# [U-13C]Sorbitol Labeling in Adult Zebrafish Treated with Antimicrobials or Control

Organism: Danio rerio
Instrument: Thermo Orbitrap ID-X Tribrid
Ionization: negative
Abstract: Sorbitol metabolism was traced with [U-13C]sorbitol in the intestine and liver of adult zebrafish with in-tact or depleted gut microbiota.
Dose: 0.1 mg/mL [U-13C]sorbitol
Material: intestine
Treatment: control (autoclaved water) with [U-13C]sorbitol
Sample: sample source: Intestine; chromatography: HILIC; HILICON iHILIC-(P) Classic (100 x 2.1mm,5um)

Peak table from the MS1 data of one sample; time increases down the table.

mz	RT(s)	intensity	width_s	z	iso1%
322.115	339	9.0e4	7	1	8
151.043	339	4.4e3	12	-	-
128.035	340	6.6e4	6	-	-
102.056	340	1.9e4	10	-	-
221.086	340	8.9e3	22	1	16
283.113	340	5.1e3	24	-	-
187.109	340	5.7e4	8	1	3
156.001	340	6.1e3	36	-	-
202.071	341	5.7e3	6	-	-
189.041	342	1.4e5	10	1	3
151.061	342	3.6e4	10	1	6
105.017	342	9.9e3	16	-	-
101.061	342	4.4e3	8	-	-
182.989	343	1.0e5	42	-	-
146.046	343	8.5e4	7	1	3
75.009	343	2.0e4	5	-	-
160.061	343	6.8e3	16	-	-
68.996	344	2.1e4	23	-	-
114.936	344	1.5e4	16	-	-
120.035	344	7.0e3	17	-	-
143.108	344	4.9e3	47	-	-
73.030	345	4.7e4	27	-	-
119.037	345	1.8e4	16	-	-
202.119	345	1.6e4	10	1	9
141.019	345	7.9e3	4	-	-
146.025	345	7.4e3	28	-	-
141.020	345	7.0e3	13	-	-
112.052	346	1.3e4	24	-	-
255.233	346	3.2e4	43	-	-
270.101	346	1.5e4	28	-	-
171.041	346	6.3e3	5	-	-
96.970	347	1.2e4	21	-	-
243.009	347	7.6e3	42	-	-
118.993	347	6.1e3	11	-	-
221.093	347	5.3e3	10	-	-
142.051	348	5.8e3	31	-	-
125.900	348	1.8e4	21	-	-
154.062	348	4.5e3	6	-	-
293.176	349	1.4e4	41	-	-
283.264	349	1.3e4	46	1	20
259.069	349	1.2e4	13	-	-
371.266	349	7.8e3	13	1	25
101.061	349	6.1e3	35	-	-
99.020	349	5.9e3	25	-	-
169.098	349	4.7e3	29	-	-
76.970	349	4.3e3	16	-	-
116.928	350	5.4e3	33	-	-
157.123	351	2.3e4	45	-	-
258.056	351	2.2e4	25	1	11
174.956	351	2.0e4	22	-	-
257.062	351	7.3e3	25	-	-
244.130	352	4.8e3	10	-	-
335.136	352	6.1e3	8	1	30
148.062	353	2.1e4	5	-	-
286.088	353	1.3e4	27	-	-
230.047	353	9.0e3	12	-	-
151.043	353	6.3e3	25	-	-
148.047	354	2.7e4	8	-	-
147.030	354	9.9e3	29	-	-
131.035	354	9.0e3	20	-	-
256.060	354	1.4e5	23	-	-
179.058	354	6.5e3	7	-	-
244.033	354	4.3e3	5	-	-
134.895	355	8.2e3	10	-	-
149.043	355	6.6e3	7	-	-
369.134	355	5.4e3	8	1	25
299.070	355	5.4e3	8	-	-
226.996	356	2.5e4	26	1	7
300.009	356	9.3e3	12	1	16
244.031	356	7.3e3	8	-	-
274.141	356	6.2e3	8	1	18
173.009	356	5.8e3	12	-	-
305.208	356	8.9e3	3	1	13
357.251	356	7.7e3	5	1	18
100.040	357	1.0e4	36	-	-
204.086	359	9.8e4	8	-	-
78.919	359	4.1e4	5	-	-
254.015	359	3.3e4	25	-	-
203.088	359	7.8e3	11	-	-
116.050	359	5.2e3	10	-	-
121.031	359	1.5e4	5	-	-
285.085	359	6.9e3	14	-	-
80.917	360	5.7e4	6	-	-
78.919	361	5.5e4	7	-	-
203.089	361	7.3e3	7	-	-
146.966	362	6.4e4	19	-	-
193.072	362	5.9e4	8	-	-
203.087	362	7.9e3	12	-	-
197.076	363	8.0e3	16	-	-
158.061	363	2.4e4	12	-	-
229.048	363	4.7e3	8	-	-
146.082	364	2.0e4	10	1	4
121.031	364	1.7e4	13	-	-
114.059	364	7.1e3	3	-	-
182.049	365	4.8e3	10	-	-
214.065	366	5.2e3	10	-	-
226.998	367	5.9e3	20	-	-
171.066	368	7.6e3	16	-	-
214.067	368	4.4e3	8	-	-
80.917	369	1.2e5	10	-	-
